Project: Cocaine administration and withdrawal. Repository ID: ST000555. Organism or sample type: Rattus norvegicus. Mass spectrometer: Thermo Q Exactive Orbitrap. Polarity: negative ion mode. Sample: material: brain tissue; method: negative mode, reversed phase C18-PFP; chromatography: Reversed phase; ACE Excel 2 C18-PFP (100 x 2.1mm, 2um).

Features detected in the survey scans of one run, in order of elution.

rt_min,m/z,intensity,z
2.77,782.3,6.5e3,-
2.78,823.2,3.6e4,1
2.78,800.4,2.2e4,-
2.78,230.2,1.3e4,-
2.78,498.1,1.0e4,-
2.78,845.2,9.5e3,-
2.78,846.3,8.4e3,-
2.78,921.7,6.9e3,-
2.78,460.0,6.8e3,1
2.78,945.5,6.4e3,-
2.79,969.3,1.8e4,1
2.79,868.1,7.3e3,1
2.79,793.3,6.6e3,-
2.79,867.2,6.3e3,-
2.79,425.2,1.0e4,-
2.79,444.2,7.1e3,-
2.79,462.2,6.1e3,-
2.80,305.1,9.6e3,-
2.80,299.2,7.5e3,-
2.80,975.1,6.5e3,-
2.80,323.2,5.7e3,-
2.82,410.3,1.9e4,1
2.82,736.3,1.1e4,-
2.82,413.4,8.5e3,-
2.82,862.2,7.0e3,-
2.83,379.1,2.0e4,-
2.83,750.1,1.8e4,1
2.83,761.2,8.7e3,1
2.83,265.1,7.4e3,-
2.83,492.4,7.3e3,-
2.83,746.1,6.7e3,1
2.84,263.1,1.2e4,-
2.84,229.1,9.2e3,-
2.84,359.2,7.0e3,-
2.84,810.9,6.0e3,-
2.85,574.2,9.4e3,-
2.85,940.2,8.9e3,-
2.85,794.4,5.9e3,-
2.86,522.1,8.8e3,-
2.86,515.4,8.4e3,1
2.88,699.1,1.8e4,1
2.88,350.2,8.0e3,1
2.88,465.2,6.4e3,-
2.89,336.1,2.7e4,1
2.89,441.2,9.6e3,-
2.89,388.1,5.8e3,-
2.90,859.3,1.9e4,-
2.90,437.1,9.7e3,-
2.90,439.2,8.1e3,-
2.90,497.1,8.0e3,-
2.90,918.7,7.7e3,-
2.90,715.1,7.4e3,-
2.90,862.8,7.4e3,-
2.90,318.2,7.2e3,-
2.90,881.0,6.9e3,-
2.90,296.1,6.5e3,-
2.90,894.2,3.0e4,1
2.90,328.2,2.9e4,1
2.90,841.1,2.8e4,1
2.90,509.3,9.4e3,-
2.90,660.0,9.3e3,1
2.90,942.8,9.2e3,-
2.90,985.2,9.0e3,-
2.90,692.1,8.4e3,1
2.90,908.1,7.9e3,-
2.90,914.4,7.7e3,1
2.90,519.1,7.6e3,-
2.90,858.2,7.4e3,-
2.90,718.1,6.3e3,-
2.91,622.1,3.3e4,1
2.91,748.7,3.0e4,1
2.91,640.0,2.1e4,1
2.91,183.1,2.0e4,-
2.91,641.9,1.9e4,1
2.91,750.7,1.8e4,1
2.91,849.7,1.5e4,-
2.91,639.2,1.1e4,-
2.91,330.2,1.1e4,-
2.91,644.1,1.0e4,1
2.91,664.2,9.9e3,-
2.91,858.8,9.2e3,-
2.91,355.2,9.1e3,-
2.91,636.1,9.0e3,-
2.91,518.1,8.9e3,-
2.91,805.7,7.6e3,-
2.91,906.0,7.2e3,-
2.91,847.8,7.2e3,-
2.91,941.4,7.1e3,-
2.91,635.3,7.0e3,-
2.91,592.1,6.8e3,-
2.91,455.3,6.1e3,-
2.91,257.5,6.0e3,-
2.91,235.2,5.8e3,-
2.91,304.2,5.7e3,-
2.91,840.1,2.8e4,1
2.91,838.9,2.2e4,-
2.91,843.0,2.1e4,1
2.91,258.2,1.6e4,-
2.91,637.9,1.4e4,-
2.91,856.8,1.3e4,-
2.91,479.3,1.1e4,-
2.91,656.0,1.0e4,-
2.91,962.3,1.0e4,-
2.91,438.3,1.0e4,-
2.91,864.1,1.0e4,1
2.91,428.3,9.9e3,1
2.91,934.9,8.6e3,-
2.91,430.2,8.2e3,-
2.91,694.2,8.1e3,-
2.91,662.1,7.4e3,1
2.91,717.4,7.3e3,-
2.91,283.3,7.0e3,-
2.91,846.8,6.6e3,-
2.91,385.1,6.0e3,-
2.91,947.0,6.0e3,-
2.92,474.2,3.9e4,1
2.92,302.2,1.8e4,-
2.92,558.3,1.2e4,-
2.92,561.0,9.8e3,-
2.92,958.2,9.5e3,-
2.92,748.2,9.5e3,-
2.92,179.1,7.7e3,-
2.92,457.2,7.4e3,-
2.92,997.7,6.4e3,-
2.92,575.2,6.2e3,-
2.92,344.3,5.7e3,-
2.92,629.3,5.7e3,-
2.93,922.5,3.1e4,1
2.93,445.9,2.8e4,1
2.93,849.1,2.3e4,-
2.93,958.7,1.9e4,1
2.93,583.2,1.7e4,1
2.93,735.2,1.6e4,-
2.93,558.6,1.1e4,-
2.93,932.5,1.1e4,-
2.93,760.3,1.0e4,-
2.93,383.2,1.0e4,-
2.93,804.1,1.0e4,-
2.93,957.4,9.5e3,-
2.93,535.7,8.8e3,-
2.93,213.1,8.7e3,-
2.93,912.1,8.1e3,-
2.93,178.2,7.9e3,-
2.93,964.0,7.2e3,-
2.93,573.1,6.3e3,-
2.93,282.2,6.0e3,-
2.93,402.4,5.9e3,-
2.94,900.1,3.6e4,1
2.94,783.2,3.4e4,1
2.94,270.0,2.6e4,-
2.94,581.2,2.1e4,1
2.94,731.8,1.7e4,1
2.94,560.4,1.4e4,-
2.94,654.0,9.4e3,1
2.94,466.2,9.2e3,-
2.94,343.2,9.1e3,-
2.94,908.9,9.1e3,-
2.94,559.2,8.5e3,-
2.94,272.2,8.1e3,1
2.94,828.5,7.9e3,1
2.94,293.3,7.8e3,-
2.94,943.7,7.6e3,1
2.94,781.8,7.5e3,-
2.94,757.6,7.1e3,-
2.94,665.1,6.2e3,1
2.94,628.2,1.0e4,-
2.94,966.0,8.7e3,1
2.95,991.6,3.1e4,-
2.95,747.2,1.6e4,-
2.95,834.8,6.9e3,1
2.96,745.2,3.9e4,1
2.96,888.6,2.7e4,1
2.96,744.2,1.9e4,-
2.96,911.0,1.0e4,-
2.96,457.6,6.2e3,-
2.96,991.0,2.7e4,-
2.96,381.9,1.9e4,-
2.96,767.0,1.2e4,1
2.96,764.8,1.1e4,1
2.96,384.0,9.0e3,-
2.96,787.8,6.8e3,-
2.97,605.0,5.8e3,-
2.98,601.9,1.0e4,-
2.98,458.1,6.1e3,-
2.98,604.0,5.8e3,-
2.99,777.1,8.7e3,1
2.99,882.5,7.1e3,1
2.99,765.5,6.6e3,-
3.00,642.5,1.5e4,1
3.00,737.9,2.2e4,1
3.00,758.1,2.2e4,1
3.00,704.9,2.1e4,1
3.00,892.6,1.2e4,1
3.01,287.1,2.0e4,-
3.01,750.1,1.5e4,-
3.01,848.7,1.4e4,-
3.01,271.1,1.1e4,-
3.01,242.1,7.7e3,-
3.01,574.1,6.2e3,-
3.02,773.1,3.3e4,1
